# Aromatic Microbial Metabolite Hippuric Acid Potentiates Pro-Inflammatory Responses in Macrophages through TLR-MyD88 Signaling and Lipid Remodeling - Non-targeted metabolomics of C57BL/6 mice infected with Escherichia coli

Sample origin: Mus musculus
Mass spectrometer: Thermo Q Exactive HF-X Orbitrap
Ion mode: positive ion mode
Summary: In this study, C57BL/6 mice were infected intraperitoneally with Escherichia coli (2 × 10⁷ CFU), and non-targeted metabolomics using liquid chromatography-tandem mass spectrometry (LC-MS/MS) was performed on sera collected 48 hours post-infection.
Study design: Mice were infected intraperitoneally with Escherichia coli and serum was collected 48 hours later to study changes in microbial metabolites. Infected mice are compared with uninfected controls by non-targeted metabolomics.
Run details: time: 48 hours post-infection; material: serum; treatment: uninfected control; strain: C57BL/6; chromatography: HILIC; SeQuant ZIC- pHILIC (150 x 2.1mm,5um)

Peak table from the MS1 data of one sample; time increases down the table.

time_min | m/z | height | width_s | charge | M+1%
10.00 | 399.145 | 9.4e5 | 11 | 1 | 18
10.02 | 171.113 | 6.4e6 | 27 | - | -
10.02 | 72.081 | 7.2e5 | 104 | - | -
10.02 | 64.016 | 5.4e5 | 23 | - | -
10.02 | 104.072 | 4.0e5 | 9 | - | -
10.02 | 221.077 | 2.9e5 | 10 | - | -
10.02 | 379.086 | 2.8e5 | 7 | - | -
10.02 | 121.065 | 2.5e5 | 10 | - | -
10.04 | 59.061 | 4.7e6 | 11 | - | -
10.04 | 314.124 | 3.0e6 | 9 | 1 | 14
10.04 | 164.009 | 4.6e5 | 8 | - | -
10.04 | 220.004 | 3.2e5 | 9 | - | -
10.06 | 203.053 | 4.1e6 | 9 | 1 | 6
10.06 | 244.080 | 7.5e5 | 8 | - | -
10.06 | 156.077 | 4.1e5 | 80 | - | -
10.06 | 383.117 | 3.4e5 | 7 | - | -
10.08 | 114.092 | 4.9e6 | 74 | - | -
10.08 | 142.027 | 3.2e6 | 11 | - | -
10.10 | 97.029 | 5.3e5 | 10 | - | -
10.12 | 198.098 | 2.2e6 | 8 | 1 | 5
10.12 | 469.107 | 5.3e5 | 7 | - | -
10.14 | 194.085 | 6.2e6 | 11 | - | -
10.14 | 143.118 | 2.2e6 | 12 | 1 | 6
10.14 | 126.092 | 1.4e6 | 15 | 1 | 8
10.14 | 256.928 | 5.8e5 | 20 | - | -
10.14 | 110.060 | 2.5e5 | 12 | - | -
10.16 | 336.895 | 8.8e5 | 12 | - | -
10.16 | 416.861 | 6.8e5 | 9 | - | -
10.16 | 212.090 | 6.5e5 | 16 | - | -
10.16 | 358.877 | 2.7e5 | 17 | - | -
10.16 | 152.071 | 2.7e5 | 9 | - | -
10.17 | 201.984 | 4.7e5 | 11 | - | -
10.21 | 116.107 | 6.3e5 | 24 | - | -
10.23 | 59.061 | 4.1e6 | 5 | - | -
10.23 | 88.112 | 2.7e5 | 64 | - | -
10.23 | 152.056 | 2.6e5 | 8 | - | -
10.25 | 580.993 | 5.4e5 | 12 | 1 | 19
10.25 | 425.994 | 3.5e5 | 12 | - | -
10.27 | 483.016 | 4.6e6 | 12 | 1 | 12
10.27 | 298.053 | 3.8e5 | 12 | - | -
10.27 | 109.029 | 3.6e5 | 9 | - | -
10.27 | 487.008 | 3.1e5 | 14 | - | -
10.29 | 276.156 | 5.2e6 | 6 | 1 | 10
10.29 | 59.061 | 4.7e6 | 11 | - | -
10.29 | 370.074 | 1.1e6 | 12 | 1 | 13
10.29 | 449.078 | 3.0e5 | 15 | - | -
10.31 | 250.039 | 2.7e5 | 12 | - | -
10.33 | 144.983 | 1.4e6 | 156 | - | -
10.33 | 219.134 | 2.9e5 | 8 | - | -
10.34 | 223.075 | 2.8e5 | 12 | - | -
10.38 | 176.962 | 9.4e5 | 42 | - | -
10.38 | 278.910 | 3.3e5 | 34 | - | -
10.38 | 243.027 | 2.9e5 | 11 | - | -
10.38 | 358.114 | 2.6e5 | 8 | - | -
10.40 | 118.087 | 5.9e6 | 27 | - | -
10.42 | 652.346 | 3.1e5 | 8 | - | -
10.44 | 428.080 | 2.8e5 | 9 | - | -
10.48 | 149.024 | 6.5e6 | 23 | - | -
10.48 | 353.135 | 8.9e5 | 10 | 1 | 22
10.50 | 195.123 | 1.7e6 | 193 | - | -
10.50 | 290.172 | 4.7e5 | 9 | - | -
10.53 | 291.130 | 1.7e6 | 8 | 1 | 10
10.53 | 405.162 | 7.3e5 | 9 | 1 | 20
10.53 | 142.949 | 4.5e5 | 34 | - | -
10.57 | 337.172 | 6.4e5 | 10 | 1 | 14
10.59 | 198.944 | 2.7e5 | 27 | - | -
10.61 | 177.051 | 3.2e5 | 7 | - | -
10.63 | 59.061 | 4.6e6 | 17 | - | -
10.70 | 194.085 | 5.0e6 | 6 | - | -
10.70 | 652.170 | 3.5e5 | 6 | - | -
10.70 | 560.080 | 3.5e5 | 15 | - | -
10.72 | 242.643 | 9.3e5 | 10 | 2 | 26
10.72 | 203.007 | 2.6e5 | 35 | - | -
10.74 | 277.104 | 3.0e6 | 8 | 1 | 9
10.74 | 283.019 | 6.4e5 | 9 | - | -
10.74 | 225.016 | 4.7e5 | 8 | - | -
10.74 | 127.039 | 4.6e5 | 10 | - | -
10.74 | 278.064 | 4.5e5 | 9 | - | -
10.74 | 261.038 | 3.0e5 | 10 | - | -
10.76 | 171.113 | 5.1e6 | 24 | - | -
10.76 | 652.432 | 3.2e5 | 14 | - | -
10.78 | 521.022 | 8.5e5 | 15 | - | -
10.78 | 521.273 | 7.6e5 | 17 | - | -
10.78 | 205.119 | 6.2e5 | 8 | - | -
10.78 | 652.519 | 4.1e5 | 6 | - | -
10.82 | 176.972 | 3.7e6 | 34 | - | -
10.82 | 625.081 | 4.5e5 | 13 | - | -
10.82 | 709.793 | 2.7e5 | 11 | - | -
10.86 | 305.098 | 2.7e5 | 8 | - | -
10.88 | 118.087 | 5.7e6 | 52 | - | -
10.88 | 194.085 | 5.6e6 | 11 | - | -
10.88 | 171.113 | 5.5e6 | 38 | - | -
10.88 | 156.991 | 9.9e5 | 56 | - | -
10.88 | 681.997 | 6.0e5 | 9 | - | -
10.88 | 521.523 | 5.3e5 | 18 | - | -
10.91 | 682.042 | 4.7e5 | 6 | - | -
10.93 | 749.895 | 4.2e5 | 28 | - | -
10.93 | 336.042 | 3.8e5 | 8 | - | -
10.93 | 625.291 | 3.6e5 | 6 | - | -
10.93 | 652.475 | 3.2e5 | 11 | - | -
